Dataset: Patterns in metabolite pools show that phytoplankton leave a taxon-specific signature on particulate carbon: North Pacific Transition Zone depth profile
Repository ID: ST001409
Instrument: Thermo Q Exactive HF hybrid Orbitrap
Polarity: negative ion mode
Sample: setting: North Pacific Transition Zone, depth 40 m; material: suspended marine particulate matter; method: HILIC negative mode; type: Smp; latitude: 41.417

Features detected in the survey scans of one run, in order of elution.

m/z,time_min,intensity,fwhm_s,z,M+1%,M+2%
115.003,10.82,5.0e4,4,-,-,-
236.114,10.82,4.7e4,6,-,-,-
782.008,10.82,4.5e4,7,-,-,-
768.002,10.82,4.4e4,17,-,-,-
703.502,10.82,4.0e4,19,-,-,-
747.671,10.82,3.4e4,6,-,-,-
624.497,10.82,2.6e4,8,-,-,-
547.489,10.82,2.4e4,20,-,-,-
874.008,10.82,2.2e4,14,-,-,-
353.988,10.84,2.2e5,19,-,-,-
838.673,10.84,1.7e5,16,-,-,-
427.655,10.84,1.4e5,12,-,-,-
438.486,10.84,1.3e5,21,-,-,-
692.672,10.84,1.2e5,12,1,38,-
492.488,10.84,1.1e5,19,-,-,-
641.665,10.84,9.2e4,14,-,-,-
128.998,10.84,8.3e4,4,-,-,-
676.335,10.84,8.0e4,12,-,-,-
276.480,10.84,7.6e4,18,-,-,-
439.484,10.84,7.4e4,19,-,-,-
501.654,10.84,7.3e4,13,-,-,-
657.336,10.84,7.1e4,13,-,-,-
675.005,10.84,6.6e4,9,-,-,-
819.008,10.84,5.2e4,10,-,-,-
692.006,10.84,5.1e4,16,-,-,-
486.496,10.84,4.8e4,12,-,-,-
330.981,10.84,4.7e4,15,-,-,-
800.010,10.84,4.6e4,16,-,-,-
329.982,10.84,4.0e4,23,-,-,-
607.661,10.84,3.6e4,14,-,-,-
462.491,10.84,3.4e4,7,-,-,-
70.934,10.84,2.7e4,23,-,-,-
464.488,10.84,2.5e4,17,-,-,-
410.486,10.84,2.4e4,7,-,-,-
873.343,10.84,1.9e4,9,-,-,-
659.666,10.84,1.9e4,12,-,-,-
498.326,10.86,3.5e5,12,1,15,-
497.660,10.86,2.8e5,12,1,14,107
695.335,10.86,2.6e5,14,1,17,-
517.991,10.86,2.2e5,25,1,38,-
836.011,10.86,2.0e5,17,1,79,-
696.666,10.86,1.8e5,13,-,-,-
516.660,10.86,1.5e5,11,-,-,-
302.981,10.86,1.4e5,24,-,-,-
802.007,10.86,9.2e4,11,-,-,-
550.664,10.86,8.1e4,12,-,-,-
732.002,10.86,7.3e4,16,1,51,-
604.998,10.86,6.5e4,12,-,-,-
425.658,10.86,6.4e4,14,-,-,-
447.320,10.86,6.1e4,7,-,-,-
429.652,10.86,5.8e4,15,-,-,-
835.512,10.86,4.1e4,12,-,-,-
328.983,10.86,3.8e4,24,-,-,-
430.317,10.86,3.6e4,15,-,-,-
696.998,10.86,3.5e4,15,-,-,-
749.003,10.86,3.1e4,8,-,-,-
589.992,10.86,3.0e4,10,-,-,-
391.654,10.86,3.0e4,12,-,-,-
424.992,10.86,2.8e4,11,-,-,-
703.003,10.86,2.6e4,5,-,-,-
698.329,10.86,2.3e4,12,-,-,-
585.335,10.86,2.0e4,7,-,-,-
88.969,10.86,1.7e4,11,-,-,-
838.008,10.87,3.0e5,18,-,-,-
382.487,10.87,2.4e5,22,-,-,-
693.338,10.87,2.3e5,13,1,21,-
836.677,10.87,1.5e5,17,3,107,-
553.326,10.87,1.4e5,12,-,-,-
445.988,10.87,1.3e5,10,-,-,-
551.995,10.87,1.1e5,12,-,-,-
426.324,10.87,1.0e5,12,-,-,-
659.333,10.87,9.7e4,12,-,-,-
697.997,10.87,9.1e4,13,-,-,-
835.345,10.87,8.9e4,16,-,-,-
783.673,10.87,8.8e4,16,-,-,-
553.992,10.87,8.1e4,11,-,-,-
787.001,10.87,7.7e4,12,-,-,-
480.658,10.87,7.7e4,12,-,-,-
764.674,10.87,7.5e4,12,-,-,-
800.675,10.87,7.3e4,12,-,-,-
482.655,10.87,7.2e4,12,-,-,-
785.670,10.87,7.2e4,12,-,-,-
479.992,10.87,7.1e4,14,-,-,-
462.325,10.87,7.1e4,10,-,-,-
840.670,10.87,7.1e4,14,-,-,-
554.657,10.87,6.8e4,8,-,-,-
834.679,10.87,6.3e4,14,-,-,-
606.329,10.87,6.2e4,13,-,-,-
801.341,10.87,6.2e4,16,-,-,-
838.506,10.87,6.2e4,12,1,83,-
803.338,10.87,6.0e4,13,-,-,-
698.663,10.87,5.7e4,9,-,-,-
642.996,10.87,5.6e4,5,-,-,-
588.662,10.87,5.6e4,12,-,-,-
786.336,10.87,5.4e4,12,-,-,-
409.321,10.87,5.4e4,10,-,-,-
606.996,10.87,5.0e4,14,-,-,-
549.998,10.87,5.0e4,12,-,-,-
818.343,10.87,4.4e4,8,-,-,-
533.661,10.87,4.3e4,11,-,-,-
502.320,10.87,4.2e4,12,-,-,-
804.003,10.87,4.2e4,20,-,-,-
534.993,10.87,4.0e4,17,-,-,-
622.665,10.87,3.7e4,12,-,-,-
411.318,10.87,3.4e4,10,-,-,-
478.661,10.87,3.3e4,8,-,-,-
674.339,10.87,2.9e4,11,-,-,-
483.986,10.87,2.8e4,5,-,-,-
747.007,10.87,2.4e4,9,-,-,-
166.835,10.87,2.4e4,4,-,-,-
150.860,10.87,2.2e4,11,-,-,-
788.333,10.87,1.9e4,9,-,-,-
837.759,10.87,1.8e4,6,-,-,-
383.984,10.87,1.6e4,11,-,-,-
91.966,10.89,3.8e5,25,-,-,-
127.943,10.89,2.7e5,29,-,-,-
381.488,10.89,2.1e5,18,-,-,-
110.916,10.89,1.9e5,19,-,-,-
426.989,10.89,1.4e5,12,1,15,63
146.966,10.89,1.3e5,23,-,-,-
208.935,10.89,8.9e4,8,-,-,-
380.490,10.89,8.8e4,19,-,-,-
275.481,10.89,7.9e4,21,-,-,-
443.991,10.89,7.6e4,12,-,-,-
463.655,10.89,7.6e4,13,-,-,-
730.669,10.89,7.1e4,12,-,-,-
408.656,10.89,6.3e4,10,-,-,-
836.511,10.89,5.9e4,11,-,-,-
479.327,10.89,5.4e4,12,-,-,-
167.021,10.89,5.3e4,8,-,-,-
586.664,10.89,4.9e4,12,-,-,-
728.007,10.89,4.5e4,17,-,-,-
461.659,10.89,4.3e4,12,-,-,-
143.969,10.89,4.0e4,26,-,-,-
820.339,10.89,3.8e4,17,-,-,-
555.323,10.89,3.6e4,11,-,-,-
356.484,10.89,3.5e4,23,-,-,-
357.483,10.89,3.0e4,22,-,-,-
729.505,10.89,2.0e4,9,-,-,-
590.659,10.89,1.9e4,12,-,-,-
496.995,10.91,1.6e5,12,1,19,-
445.323,10.91,1.4e5,11,-,-,-
428.320,10.91,1.2e5,12,-,-,-
641.000,10.91,6.7e4,14,-,-,-
587.330,10.91,6.5e4,8,-,-,-
837.509,10.91,6.0e4,12,-,-,-
519.322,10.91,4.2e4,15,-,-,-
129.940,10.91,3.5e4,20,-,-,-
286.913,10.91,3.2e4,5,-,-,-
555.989,10.91,2.0e4,12,-,-,-
409.987,10.92,4.0e5,26,-,-,-
500.323,10.92,2.2e5,12,1,11,-
517.325,10.92,1.3e5,12,-,-,-
446.654,10.92,1.0e5,11,-,-,-
677.666,10.92,9.5e4,14,-,-,-
496.329,10.92,7.1e4,13,1,32,-
333.478,10.92,6.9e4,22,-,-,-
459.995,10.92,6.7e4,21,-,-,-
639.668,10.92,6.6e4,12,-,-,-
304.978,10.92,6.5e4,23,-,-,-
410.652,10.92,6.5e4,11,-,-,-
731.336,10.92,6.1e4,15,-,-,-
277.478,10.92,5.7e4,18,-,-,-
433.493,10.92,5.1e4,18,-,-,-
464.321,10.92,5.1e4,14,-,-,-
695.002,10.92,4.9e4,13,-,-,-
534.327,10.92,4.2e4,14,-,-,-
535.658,10.92,3.7e4,16,-,-,-
232.925,10.92,3.7e4,4,-,-,-
210.932,10.92,3.3e4,8,-,-,-
201.967,10.92,3.2e4,25,-,-,-
661.996,10.92,3.1e4,15,-,-,-
835.678,10.92,2.8e4,11,-,-,-
603.666,10.92,2.8e4,11,-,-,-
502.986,10.92,2.8e4,11,-,-,-
536.325,10.92,2.8e4,11,-,-,-
278.477,10.92,2.7e4,12,-,-,-
500.656,10.92,2.6e4,10,-,-,-
392.985,10.92,2.5e4,8,-,-,-
532.994,10.92,2.3e4,12,-,-,-
730.503,10.92,2.3e4,11,-,-,-
871.346,10.92,1.6e4,14,-,-,-
357.982,10.94,3.7e5,21,-,-,-
498.992,10.94,3.3e5,12,-,-,-
694.669,10.94,2.5e5,14,1,18,-
490.491,10.94,2.5e5,20,-,-,-
488.493,10.94,1.9e5,22,-,-,-
500.989,10.94,1.7e5,12,-,-,-
130.956,10.94,1.4e5,12,-,-,-
465.986,10.94,1.4e5,22,-,-,-
552.661,10.94,1.3e5,13,1,12,-
658.668,10.94,1.3e5,12,-,-,-
444.657,10.94,1.2e5,12,-,-,-
783.007,10.94,1.1e5,18,-,-,-
326.488,10.94,1.1e5,21,-,-,-
677.001,10.94,9.4e4,20,-,-,-
660.665,10.94,8.5e4,8,-,-,-
678.998,10.94,8.5e4,16,-,-,-
481.989,10.94,8.2e4,10,-,-,-
359.979,10.94,7.4e4,21,-,-,-
658.002,10.94,7.3e4,15,-,-,-
766.005,10.94,7.1e4,14,-,-,-
640.334,10.94,6.6e4,12,-,-,-
605.664,10.94,6.2e4,12,-,-,-
514.662,10.94,5.9e4,12,-,-,-
782.342,10.94,5.8e4,18,-,-,-
675.669,10.94,5.5e4,15,-,-,-
589.327,10.94,5.2e4,16,-,-,-
661.330,10.94,4.6e4,10,-,-,-
623.331,10.94,4.6e4,12,-,-,-
733.999,10.94,4.0e4,19,-,-,-
732.667,10.94,3.8e4,13,-,-,-
141.972,10.94,3.5e4,23,-,-,-
728.673,10.94,3.3e4,7,-,-,-
247.981,10.94,3.2e4,20,-,-,-
840.505,10.94,3.2e4,8,2,160,-
549.332,10.94,3.1e4,9,-,-,-
733.332,10.94,3.0e4,13,-,-,-
691.340,10.94,2.9e4,17,-,-,-
112.913,10.94,2.7e4,20,-,-,-
769.998,10.94,2.4e4,9,-,-,-
465.653,10.94,2.3e4,9,-,-,-
358.481,10.94,2.3e4,8,-,-,-
874.674,10.94,2.2e4,11,-,-,-
70.956,10.94,2.2e4,26,-,-,-
762.677,10.94,1.6e4,6,-,-,-
331.481,10.95,4.4e5,21,-,-,-
154.017,10.95,3.1e5,6,-,-,-
463.989,10.95,3.0e5,21,-,-,-
515.994,10.95,2.8e5,22,-,-,-
489.492,10.95,2.5e5,20,-,-,-
411.984,10.95,2.2e5,24,-,-,-
385.482,10.95,1.1e5,20,-,-,-
551.330,10.95,9.8e4,13,-,-,-
587.996,10.95,6.5e4,12,-,-,-
643.662,10.95,5.4e4,15,-,-,-
604.333,10.95,4.4e4,13,-,-,-
447.986,10.95,3.7e4,11,-,-,-
625.328,10.95,3.5e4,8,-,-,-
585.999,10.95,3.2e4,15,-,-,-
427.322,10.95,2.6e4,10,-,-,-
817.676,10.95,2.5e4,9,-,-,-
749.667,10.95,2.4e4,10,-,-,-
198.970,10.95,2.3e4,24,-,-,-
801.674,10.95,2.0e4,9,-,-,-
837.259,10.95,2.0e4,9,-,-,-
73.103,10.95,1.5e4,11,-,-,-
694.003,10.97,2.3e5,15,-,-,-
696.000,10.97,2.2e5,14,-,-,-
491.489,10.97,1.7e5,22,-,-,-
839.006,10.97,1.2e5,16,3,94,-
697.332,10.97,1.2e5,14,-,-,-
481.324,10.97,1.0e5,12,-,-,-
659.999,10.97,9.2e4,13,-,-,-
765.339,10.97,7.8e4,16,1,28,95
642.331,10.97,7.1e4,13,-,-,-
766.671,10.97,7.1e4,13,-,-,-
518.656,10.97,7.0e4,12,-,-,-
163.043,10.97,6.5e4,10,-,-,-
802.672,10.97,5.8e4,19,-,-,-
360.978,10.97,4.6e4,23,-,-,-
781.676,10.97,4.0e4,15,-,-,-
656.671,10.97,3.8e4,16,-,-,-
624.664,10.97,3.4e4,12,-,-,-
748.338,10.97,3.2e4,13,-,-,-
821.671,10.97,3.2e4,8,-,-,-
392.319,10.97,3.1e4,12,-,-,-
697.665,10.97,2.9e4,12,-,-,-
467.983,10.97,2.6e4,18,-,-,-
608.327,10.97,2.4e4,17,-,-,-
788.998,10.97,2.2e4,16,-,-,-
383.485,10.99,2.5e5,20,-,-,-
332.479,10.99,1.9e5,22,-,-,-
785.005,10.99,1.2e5,18,1,62,-
730.004,10.99,9.7e4,18,-,-,-
443.325,10.99,6.9e4,12,-,-,-
768.667,10.99,5.1e4,12,-,-,-
838.340,10.99,5.1e4,8,-,-,-
841.334,10.99,4.8e4,8,-,-,-
764.008,10.99,4.4e4,13,-,-,-
769.333,10.99,3.3e4,7,-,-,-
203.056,10.99,2.2e4,7,-,-,-
840.337,10.99,1.7e4,4,-,-,-
407.990,11.00,3.2e5,25,-,-,-
461.992,11.00,3.0e5,20,-,-,-
358.981,11.00,2.6e5,25,-,-,-
408.988,11.00,2.2e5,20,-,-,-
437.487,11.00,2.1e5,19,-,-,-
435.490,11.00,2.0e5,18,-,-,-
410.986,11.00,1.9e5,21,-,-,-
384.484,11.00,1.9e5,20,-,-,-
434.492,11.00,1.2e5,21,-,-,-
543.494,11.00,1.1e5,19,-,-,-
570.994,11.00,1.1e5,6,-,-,-
542.495,11.00,9.8e4,22,-,-,-
274.483,11.00,6.8e4,14,-,-,-
406.991,11.00,6.6e4,21,-,-,-
412.982,11.00,6.4e4,14,-,-,-
386.481,11.00,4.7e4,15,-,-,-
819.674,11.00,4.5e4,16,-,-,-
540.498,11.00,4.3e4,5,-,-,-
160.061,11.00,4.0e4,10,-,-,-
781.011,11.00,4.0e4,5,-,-,-
729.005,11.00,3.4e4,23,3,165,-
787.667,11.00,3.0e4,6,3,91,-
596.997,11.00,2.7e4,6,-,-,-
872.677,11.00,2.4e4,15,-,-,-
512.998,11.00,2.1e4,17,-,-,-
597.996,11.00,1.8e4,5,-,-,-
750.333,11.00,1.6e4,8,-,-,-
299.986,11.02,3.6e5,29,-,-,-
199.970,11.02,3.5e5,28,-,-,-
305.977,11.02,2.7e5,29,-,-,-
622.999,11.02,2.4e5,5,-,-,-
596.497,11.02,2.1e5,8,-,-,-
436.489,11.02,2.1e5,21,-,-,-
840.005,11.02,1.8e5,18,-,-,-
624.996,11.02,1.8e5,7,-,-,-
252.974,11.02,1.8e5,29,-,-,-
516.992,11.02,1.5e5,21,-,-,-
594.500,11.02,1.1e5,8,-,-,-
544.493,11.02,1.1e5,19,-,-,-
599.493,11.02,9.9e4,9,-,-,-
621.002,11.02,8.8e4,7,-,-,-
784.006,11.02,8.7e4,10,3,111,-
567.999,11.02,7.9e4,7,-,-,-
413.981,11.02,6.3e4,24,-,-,-
842.002,11.02,5.3e4,8,1,31,-
626.993,11.02,5.2e4,9,-,-,-
593.502,11.02,4.3e4,28,-,-,-
196.973,11.02,4.3e4,26,-,-,-
650.499,11.02,4.2e4,6,-,-,-
440.482,11.02,3.5e4,18,-,-,-
821.005,11.02,3.5e4,15,-,-,-
679.996,11.02,3.1e4,5,-,-,-
651.497,11.02,3.0e4,8,-,-,-
520.986,11.02,2.9e4,19,-,-,-
836.342,11.02,2.7e4,13,-,-,-
799.343,11.02,2.6e4,16,-,-,-
331.979,11.02,2.2e4,8,-,-,-
63.991,11.02,1.4e4,5,-,-,-
466.984,11.03,1.8e5,32,-,-,-
229.956,11.03,4.7e4,28,-,-,-
755.507,11.03,3.8e4,7,-,-,-
512.000,11.03,2.5e4,28,-,-,-
344.980,11.03,2.1e4,6,-,-,-
180.859,11.06,5.5e4,4,-,-,-
243.099,11.08,4.8e5,5,-,-,-
248.055,11.08,3.8e5,22,-,-,-
301.141,11.08,3.3e5,5,-,-,-
148.863,11.08,2.4e5,4,-,-,-
130.061,11.08,2.3e5,4,-,-,-
128.900,11.08,2.1e5,7,-,-,-
130.888,11.08,2.0e5,3,-,-,-
166.038,11.08,1.6e5,3,-,-,-
164.839,11.08,1.5e5,4,-,-,-
162.842,11.08,1.5e5,3,-,-,-
160.841,11.08,9.6e4,13,-,-,-
208.935,11.09,4.5e5,4,-,-,-
129.018,11.09,3.6e5,5,-,-,-
88.039,11.09,3.6e5,9,-,-,-
126.903,11.09,3.4e5,6,-,-,-
191.019,11.09,3.0e5,7,-,-,-
196.065,11.09,2.2e5,28,-,-,-
130.956,11.09,2.2e5,5,-,-,-
136.877,11.09,2.1e5,3,-,-,-
210.932,11.09,2.0e5,3,-,-,-
116.906,11.09,1.7e5,44,-,-,-
163.024,11.09,1.5e5,7,-,-,-
155.001,11.09,9.1e4,18,-,-,-
126.935,11.09,8.7e4,72,-,-,-
189.088,11.09,7.5e4,4,-,-,-
96.723,11.09,4.6e4,5,-,-,-
60.983,11.11,3.8e5,10,-,-,-
84.950,11.11,3.5e5,6,-,-,-
170.996,11.11,2.3e5,21,-,-,-
108.937,11.11,1.9e5,16,-,-,-
110.934,11.11,8.2e4,6,-,-,-
170.833,11.11,8.1e4,6,-,-,-
160.896,11.11,7.8e4,5,-,-,-
319.242,11.11,6.6e4,15,-,-,-
149.009,11.11,6.5e4,7,-,-,-
103.003,11.11,5.3e4,6,-,-,-
185.045,11.13,1.9e5,15,-,-,-
199.805,11.13,1.6e5,13,-,-,-
247.060,11.13,1.1e5,7,-,-,-
140.071,11.13,9.3e4,21,-,-,-
100.985,11.13,8.8e4,5,-,-,-
130.086,11.13,8.6e4,6,-,-,-
417.181,11.13,8.3e4,14,-,-,-
168.836,11.13,5.7e4,5,-,-,-
97.018,11.13,4.9e4,7,-,-,-
60.870,11.14,4.1e5,17,-,-,-
138.859,11.14,2.1e5,22,-,-,-
232.094,11.14,1.1e5,21,-,-,-
61.009,11.14,9.1e4,6,-,-,-
96.951,11.14,9.0e4,12,-,-,-
118.040,11.14,8.8e4,7,-,-,-
162.839,11.14,8.6e4,15,-,-,-
60.981,11.14,8.4e4,10,-,-,-
